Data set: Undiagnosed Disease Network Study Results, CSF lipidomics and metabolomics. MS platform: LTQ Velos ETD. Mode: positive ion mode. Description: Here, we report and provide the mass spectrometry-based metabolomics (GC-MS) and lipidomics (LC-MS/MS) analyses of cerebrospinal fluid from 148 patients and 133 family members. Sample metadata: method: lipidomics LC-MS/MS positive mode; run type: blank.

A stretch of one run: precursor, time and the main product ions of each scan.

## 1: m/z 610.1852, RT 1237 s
mz_array: [147.066,149.045,221.085,225.043,239.096,267.000,281.052,285.011,299.063,326.967,344.978,355.071,400.986,415.038,418.997,489.058]
intensity_array: [4,15,31,2,9,12,19,21,13,3,3,100,16,10,4,2]

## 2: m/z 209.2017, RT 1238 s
mz_array: [113.079,124.055,135.142,138.156,139.132,149.000,150.184,152.190,163.185,165.057,166.216,167.072,181.121,182.180,190.031,191.063,192.232,206.255]
intensity_array: [5,13,10,5,37,75,3,41,6,2,7,52,6,69,4,100,22,3]

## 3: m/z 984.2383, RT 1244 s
mz_array: [787.073,845.137,859.135,861.205,877.014,933.173,948.148,949.190,966.162,967.081]
intensity_array: [3,4,3,2,20,23,9,100,3,4]

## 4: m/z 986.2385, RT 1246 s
mz_array: [773.038,787.367,789.120,847.133,861.210,863.203,877.268,878.182,879.090,901.179,934.222,935.157,950.476,951.132,968.701]
intensity_array: [3,2,7,5,4,3,5,7,28,4,2,26,14,100,3]

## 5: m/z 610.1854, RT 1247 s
mz_array: [147.066,149.045,221.085,239.096,267.000,281.052,285.011,299.062,326.967,344.978,355.071,400.986,415.038,418.996,489.058]
intensity_array: [4,14,33,9,12,21,21,13,3,3,100,16,10,4,2]

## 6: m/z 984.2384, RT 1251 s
mz_array: [771.184,787.106,845.230,859.377,861.332,876.079,877.141,899.203,933.179,940.997,947.845,949.185,950.079,965.841,966.676,967.354]
intensity_array: [6,13,8,4,5,8,58,6,26,3,7,100,2,5,6,5]

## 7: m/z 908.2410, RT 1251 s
mz_array: [147.066,149.045,207.032,221.085,223.064,225.043,267.000,281.052,285.010,299.062,341.019,355.071,359.029,371.103,415.036,429.090]
intensity_array: [2,10,4,2,18,10,15,34,29,23,37,100,25,5,3,10]

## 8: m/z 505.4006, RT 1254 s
mz_array: [238.997,344.243,362.954,393.249,417.428,420.239,421.050,444.133,445.207,446.969,448.005,464.132,469.458,487.349,488.330,491.877,496.721,497.383]
intensity_array: [8,8,6,8,13,9,17,9,34,44,7,6,10,56,34,18,100,56]

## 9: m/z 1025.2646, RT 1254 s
mz_array: [839.648,936.957,938.170,939.832,940.455,941.226,962.188,963.249,965.038,966.233,981.246,988.422,999.333,1006.694,1007.562,1008.499,1009.329,1015.028]
intensity_array: [26,37,74,100,42,32,35,26,54,33,43,27,31,36,54,31,28,34]

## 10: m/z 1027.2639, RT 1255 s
mz_array: [679.290,804.930,899.421,937.091,939.120,940.238,942.345,964.450,967.255,969.138,990.713,991.784,995.463,997.821,1005.472,1009.224,1009.981,1019.523]
intensity_array: [27,38,30,28,79,34,100,43,53,37,41,72,42,59,47,40,51,33]

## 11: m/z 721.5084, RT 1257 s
mz_array: [195.098,335.173,349.200,477.309,479.262,579.146,605.477,617.390,635.839,636.633,659.375,661.581,663.503,676.690,685.647,691.680,703.449,704.388]
intensity_array: [30,32,41,38,24,31,27,34,32,48,26,100,49,29,51,35,53,81]

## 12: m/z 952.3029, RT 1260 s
mz_array: [142.145,149.045,155.000,221.085,223.065,225.043,251.096,267.000,281.052,285.011,299.063,341.019,355.070,359.029,429.090,495.244,546.978,652.924]
intensity_array: [5,17,4,14,13,15,8,21,27,37,20,39,100,38,9,7,5,4]

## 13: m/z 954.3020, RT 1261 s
mz_array: [281.053,355.062,356.054,357.066,371.086,429.092,430.068,431.103,445.170,447.208,503.406,504.483,505.185,653.181,889.548,890.613,891.272,919.258]
intensity_array: [5,23,12,20,5,47,22,36,8,5,5,6,7,9,6,44,100,5]

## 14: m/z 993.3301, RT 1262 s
mz_array: [385.318,684.165,723.818,843.620,878.655,886.005,887.833,901.342,905.037,907.291,908.626,933.701,935.910,949.211,957.307,975.025,975.685,976.723]
intensity_array: [19,14,16,15,15,14,14,15,39,46,16,15,28,25,13,49,100,35]

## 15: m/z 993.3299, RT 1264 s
mz_array: [479.250,677.170,832.639,833.245,844.853,891.088,893.466,907.222,908.250,911.140,935.489,936.599,937.663,949.282,969.173,976.835,977.805,978.717]
intensity_array: [13,14,18,15,14,53,19,100,31,27,30,13,19,19,14,31,29,17]

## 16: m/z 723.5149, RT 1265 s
mz_array: [221.136,309.275,477.136,523.381,535.396,575.366,593.417,606.641,608.581,638.019,639.092,663.399,664.545,665.518,679.149,687.178,705.473,706.542]
intensity_array: [3,7,3,3,3,4,6,3,5,7,3,36,70,8,6,4,100,73]

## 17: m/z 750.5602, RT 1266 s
mz_array: [601.195,607.380,609.786,663.555,665.241,666.388,669.386,686.723,690.355,691.400,692.516,705.740,706.872,713.843,714.777,715.654,732.474,733.649]
intensity_array: [21,18,14,58,100,21,15,20,36,20,41,16,29,26,19,36,69,58]

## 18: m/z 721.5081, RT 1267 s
mz_array: [255.222,450.187,454.310,495.044,513.385,545.447,547.292,553.526,586.405,591.446,607.279,636.384,645.060,661.284,663.483,685.849,703.529,721.510]
intensity_array: [7,3,3,3,7,5,6,3,5,9,3,4,4,11,13,13,15,100]

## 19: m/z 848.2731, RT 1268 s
mz_array: [147.066,149.045,207.033,221.085,223.064,225.043,267.000,281.052,285.011,299.062,341.019,355.071,359.029,371.102,415.038,429.090]
intensity_array: [3,11,4,4,14,10,20,34,35,21,44,100,28,4,4,10]

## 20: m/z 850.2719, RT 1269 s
mz_array: [149.045,223.063,267.000,281.051,282.052,285.011,287.007,299.060,301.056,341.018,342.020,343.017,355.070,356.072,357.068,359.027,360.030,361.024]
intensity_array: [11,10,23,44,10,35,11,20,11,38,25,17,100,48,68,26,10,13]

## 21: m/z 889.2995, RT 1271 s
mz_array: [539.377,557.561,638.630,645.610,685.494,739.360,743.784,758.534,759.588,804.373,805.097,807.101,829.614,831.251,853.174,870.843,871.591,873.972]
intensity_array: [25,27,25,32,25,44,26,25,28,45,60,28,100,48,27,61,37,53]

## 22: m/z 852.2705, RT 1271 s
mz_array: [283.137,355.109,356.128,357.071,358.032,371.158,372.107,373.108,374.070,375.207,431.247,433.154,445.152,446.175,447.089,448.121,449.220,521.157]
intensity_array: [23,24,31,59,24,41,49,100,37,37,34,17,20,33,74,49,37,25]

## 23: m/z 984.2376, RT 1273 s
mz_array: [771.197,787.102,845.141,861.118,875.537,876.580,877.226,878.010,894.162,920.538,921.180,924.161,933.134,949.244,965.632,966.600,967.287,968.103]
intensity_array: [4,29,7,6,8,33,100,7,4,4,13,6,5,20,12,11,17,11]

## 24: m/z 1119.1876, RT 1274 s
mz_array: [660.339,693.374,714.496,822.782,916.775,948.854,988.030,993.280,1030.518,1035.497,1041.674,1055.265,1060.127,1063.518,1071.203,1076.163,1076.902,1082.705]
intensity_array: [24,24,22,29,24,35,28,29,31,100,44,25,48,68,32,72,29,27]

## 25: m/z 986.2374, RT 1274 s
mz_array: [509.306,787.129,789.158,861.971,863.001,876.182,877.397,878.377,879.063,880.162,901.299,923.104,934.986,951.167,953.067,968.071,969.111,973.876]
intensity_array: [4,4,18,4,6,4,21,34,100,5,7,7,11,20,4,21,29,7]

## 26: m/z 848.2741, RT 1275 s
mz_array: [149.045,207.033,221.086,223.065,225.044,267.000,281.052,285.011,299.063,319.895,341.018,355.071,359.030,371.102,403.301,429.091,607.871,793.678]
intensity_array: [14,3,4,13,8,15,33,33,19,4,37,100,31,5,3,8,3,3]

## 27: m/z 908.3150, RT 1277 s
mz_array: [280.979,355.037,356.040,357.028,371.067,429.109,430.114,431.085,445.142,447.175,503.046,504.046,505.073,577.143,578.107,579.170,815.493,817.057]
intensity_array: [3,24,12,18,3,6,4,7,4,4,5,5,10,5,4,9,8,100]

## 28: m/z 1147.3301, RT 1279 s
mz_array: [281.100,283.237,340.978,355.188,356.227,357.024,371.270,429.098,430.104,431.082,446.187,503.214,505.144,875.081,1097.422,1111.614,1112.595,1113.270]
intensity_array: [7,5,7,22,7,10,6,34,26,5,6,13,20,6,8,20,29,100]

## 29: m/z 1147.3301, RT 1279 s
mz_array: [280.985,341.207,355.134,356.104,371.065,429.126,430.209,445.208,446.220,503.267,504.232,577.368,578.063,1095.426,1096.308,1110.869,1111.699,1112.410]
intensity_array: [5,7,30,10,8,25,23,8,5,12,11,5,5,5,8,19,45,100]

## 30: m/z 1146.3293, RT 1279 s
mz_array: [281.062,299.144,341.085,355.092,358.960,371.136,429.164,445.150,503.129,577.077,651.165,741.369,873.293,889.405,1095.193,1109.553,1110.572,1111.371]
intensity_array: [12,3,9,40,3,9,43,8,22,8,5,4,5,3,3,16,41,100]
